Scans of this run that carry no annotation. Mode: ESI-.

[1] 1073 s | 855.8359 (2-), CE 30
95.7027:15 104.5925:12 112.9855:88 114.9662:13 118.9915:12 134.4031:12 173.4892:100 180.9731:31 239.3873:13 248.9613:68 268.2126:13 316.9481:29 321.3676:13 334.3297:16 334.9625:14 374.9062:17 407.6046:15 624.7622:16 650.9745:15 829.2429:17 1081.8226:14

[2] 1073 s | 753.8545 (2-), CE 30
102.9567:12 112.9855:100 121.0261:10 131.6272:9 173.4814:18 173.4905:92 180.9729:27 238.9317:28 248.9607:66 273.3429:10 306.9190:39 316.9483:24 374.9067:31 384.9349:19 442.8949:24 452.9222:14 510.8823:14 692.9566:11 695.1715:9 900.4803:12 1000.7192:9 1167.0569:10

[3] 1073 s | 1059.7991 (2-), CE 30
80.5729:21 112.9853:87 112.9895:22 129.5372:20 148.6431:19 169.8675:19 171.7694:19 173.4862:100 192.1687:23 210.8208:20 245.3682:20 248.9608:46 316.9463:29 408.5916:26 658.1742:22 735.6849:21 1094.6381:20 1836.9437:26

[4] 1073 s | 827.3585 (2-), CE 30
109.2365:3 112.9856:100 148.8156:8 148.8240:6 148.8323:16 148.8412:8 148.8491:7 148.8571:4 148.8974:3 173.4921:6 180.9731:29 248.9606:95 249.9645:3 316.9481:69 329.8677:5 384.9354:44 425.6595:3 452.9233:31 520.9103:12 588.8998:8 614.3895:3 865.3173:3

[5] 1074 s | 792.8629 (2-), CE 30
112.9855:38 173.4914:5 180.9730:17 248.9606:100 316.9479:71 384.9355:25 452.9233:10 520.9105:4

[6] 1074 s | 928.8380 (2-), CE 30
112.9855:48 173.4830:13 173.4927:14 180.9731:22 206.6755:3 248.9607:100 316.9481:97 384.9359:43 452.9227:24 520.9111:10 588.8987:4 862.6702:3 1240.4677:3 1396.0497:3

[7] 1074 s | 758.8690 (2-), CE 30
112.9855:78 173.4895:32 180.9730:27 248.9606:100 316.9479:60 384.9355:35 418.8312:4 452.9236:27 520.9118:8 588.8952:4 1060.6775:3

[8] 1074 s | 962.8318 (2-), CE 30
81.7530:9 85.8341:10 90.9629:9 112.9857:100 125.2810:10 129.9282:10 167.3808:9 173.4831:44 173.4927:39 180.9730:24 248.9608:91 293.0640:10 309.1074:10 316.9481:62 384.9347:30 406.9124:12 433.6040:11 452.9232:24 520.9095:17 588.9001:12 875.6879:11 1518.1172:12

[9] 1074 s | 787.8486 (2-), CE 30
81.5423:14 102.9564:15 112.9855:100 126.8414:14 133.3169:14 147.7792:15 173.4818:33 173.4913:83 180.9728:32 238.9315:41 248.9604:84 306.9193:47 316.9490:43 374.9070:28 384.9338:21 442.8943:15 471.5534:15 944.8717:16 1039.9020:15 1096.4646:15 1178.6321:15 1510.4954:14

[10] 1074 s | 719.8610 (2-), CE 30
102.1669:10 102.9565:17 109.2983:9 112.9855:100 143.6798:10 170.9442:13 173.4889:37 180.9728:39 238.9315:38 248.9604:73 306.9189:53 316.9481:37 352.9036:10 372.6274:10 374.9060:32 384.9352:20 409.2288:18 494.3662:11 673.3738:10 956.9542:9 1160.7703:10 1244.1488:12

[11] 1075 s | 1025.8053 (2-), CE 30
75.6633:9 94.1891:9 112.9853:41 113.4715:10 117.8253:9 140.5931:10 154.7221:10 163.7046:13 170.3092:10 173.4884:100 184.5561:9 248.9610:23 266.7864:13 316.9481:13 335.3760:9 349.9697:9 397.2864:10 406.7848:12 406.8141:15 1999.7191:13

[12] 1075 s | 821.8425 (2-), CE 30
85.8775:13 112.9855:82 145.5241:14 159.2737:11 173.4873:100 180.9732:19 238.9320:28 247.2734:12 248.9607:68 249.8859:13 289.9833:12 306.9198:26 316.9487:43 374.9071:21 541.8151:12 578.8720:16 619.3907:12 753.9753:13 775.3730:12 998.9875:12 1125.4270:13 1412.4615:13

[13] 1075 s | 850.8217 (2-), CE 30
102.9566:22 104.4727:10 110.8388:9 112.9854:25 173.4892:90 174.8444:10 180.9729:10 238.9315:69 241.7148:10 248.9608:40 306.9191:100 316.9477:19 374.9064:42 384.9346:14 406.8236:10 442.8940:12 540.1757:10 585.6212:10 878.2503:10 1399.3599:12 1470.6196:13 1696.7382:16

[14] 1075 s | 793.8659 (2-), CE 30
85.9459:4 112.9855:66 113.9886:11 150.0834:4 165.7859:5 169.3356:4 173.4845:33 173.4940:11 180.9732:27 181.9768:8 225.7547:5 248.9605:100 249.9640:33 316.9480:68 317.4399:5 317.9514:32 384.9362:23 385.9403:6 452.9239:10 495.7714:5 1261.9878:5 1522.4098:6

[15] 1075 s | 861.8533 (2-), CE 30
112.9856:57 142.9753:7 148.0652:7 173.4848:62 173.4942:15 180.9729:26 248.9605:100 249.9639:29 316.9482:52 317.9514:26 384.9364:30 385.9395:12 391.0439:7 452.9244:18 453.9244:9 520.9083:7 522.4166:7 759.0543:7 837.9905:7 1416.8656:8 1521.0751:7 1573.0848:7

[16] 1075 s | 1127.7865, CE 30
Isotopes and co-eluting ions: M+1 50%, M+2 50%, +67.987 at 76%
93.0051:19 112.9853:87 139.1202:24 148.8131:28 148.8228:40 148.8311:100 148.8404:66 148.8485:49 180.9726:35 234.0313:22 248.9609:24 332.7090:24 373.0296:27 465.5124:26 517.1756:23 997.5554:28

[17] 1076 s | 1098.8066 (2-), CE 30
75.5018:15 76.3641:14 92.2448:17 106.7262:16 112.9854:100 138.2846:15 173.4842:76 173.4933:36 180.9727:31 248.9606:98 263.0607:16 307.5111:19 316.9480:36 386.9818:18 1189.5847:20

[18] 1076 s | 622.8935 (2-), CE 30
112.9855:90 173.4900:16 180.9731:36 248.9606:100 316.9480:57 350.8423:3 384.9359:17 452.9237:7

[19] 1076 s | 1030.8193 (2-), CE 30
75.5528:11 84.4111:10 85.7969:11 112.9855:100 138.1109:12 173.4906:33 180.7297:10 180.9729:29 212.1817:11 248.9605:70 316.9486:37 317.0811:12 384.9342:23 409.1754:12 452.9240:16 540.0792:11 661.4890:10 805.6327:12 893.2600:12 1408.5577:11 1651.0775:13 1982.7930:14

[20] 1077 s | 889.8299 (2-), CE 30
79.4857:15 85.8433:16 87.1630:15 91.5131:17 112.9855:100 161.8380:15 173.4859:52 174.1547:19 180.9729:29 185.0382:19 241.6951:17 241.8496:16 248.9605:80 316.9471:37 409.9938:19 432.0246:17 510.8790:23 553.8482:20 624.3866:17 652.9185:19 1386.9215:22 1696.7153:22

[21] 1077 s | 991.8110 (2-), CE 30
76.8967:21 86.8941:23 100.8222:24 106.2737:22 112.9855:100 148.7966:21 148.8132:28 148.8220:46 148.8309:97 148.8400:60 148.8493:47 148.8574:39 155.5531:21 173.4834:49 173.4922:38 226.9137:24 248.9616:63 316.9472:25 398.8180:27 572.0936:23 713.0281:23 1145.1802:27

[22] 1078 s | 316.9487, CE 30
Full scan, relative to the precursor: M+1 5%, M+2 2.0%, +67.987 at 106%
112.9851:100

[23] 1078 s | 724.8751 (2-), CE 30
112.9855:42 180.9730:29 248.9606:100 316.9479:56 384.9353:15 452.9236:5

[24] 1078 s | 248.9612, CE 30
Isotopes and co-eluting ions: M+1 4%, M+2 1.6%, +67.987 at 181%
112.9854:100

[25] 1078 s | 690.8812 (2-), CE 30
112.9855:86 173.4852:18 173.4943:4 180.9731:33 248.9606:100 316.9481:75 316.9689:4 384.9357:31 418.8310:8 452.9221:12 520.9098:4

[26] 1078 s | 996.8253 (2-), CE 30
112.9855:60 140.4603:5 156.0291:5 173.4815:14 173.4911:45 180.9728:22 188.6816:5 193.6859:6 211.5179:7 217.3558:5 248.9604:100 298.7679:6 316.9480:78 384.9356:43 417.5621:5 452.9226:30 520.9095:18 881.0251:6 924.1932:6 1463.3439:7 1696.8900:7 1960.1978:7

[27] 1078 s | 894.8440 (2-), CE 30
106.3705:7 112.9855:100 116.8416:6 139.9102:6 173.4839:18 173.7868:7 180.9728:39 187.4761:7 231.5990:8 248.9605:88 261.8237:7 301.1183:8 316.9481:74 384.9356:39 409.0288:9 449.7867:7 452.9227:28 458.7663:7 498.4191:7 520.9103:15 588.8977:10 706.9348:8

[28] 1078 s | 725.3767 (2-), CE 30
112.9855:46 180.9731:28 248.9606:100 316.9480:55 384.9356:15 452.9235:5

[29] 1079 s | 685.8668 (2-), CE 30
98.0892:9 102.9568:21 110.0279:10 112.9855:100 145.6980:9 173.4834:47 173.4929:31 180.9734:43 238.9314:42 242.1765:9 248.9607:78 306.9193:64 316.9491:31 345.3483:9 374.9077:31 384.9373:23 385.6720:10 406.6163:11 414.9728:9 435.9322:9 442.8954:24 527.2962:9

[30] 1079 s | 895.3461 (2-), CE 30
78.7545:5 81.7507:6 82.0553:5 112.9855:100 121.2232:5 153.9474:6 173.4875:19 180.9731:33 203.0090:6 239.8701:5 248.9606:96 249.9641:7 316.9479:72 384.9355:38 409.8727:9 452.9238:29 520.9105:18 588.8999:14 970.0090:6 1044.1740:6 1072.7684:5 1696.8163:6

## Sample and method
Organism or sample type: Helicoverpa armigera
Acquired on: Thermo Fusion Tribrid Orbitrap
Method: negative mode
Material: whole larvae
Treatment: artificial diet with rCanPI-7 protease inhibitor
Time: mid response (12-24 h)
Medium: artificial diet
This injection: sample source: Mid
Project: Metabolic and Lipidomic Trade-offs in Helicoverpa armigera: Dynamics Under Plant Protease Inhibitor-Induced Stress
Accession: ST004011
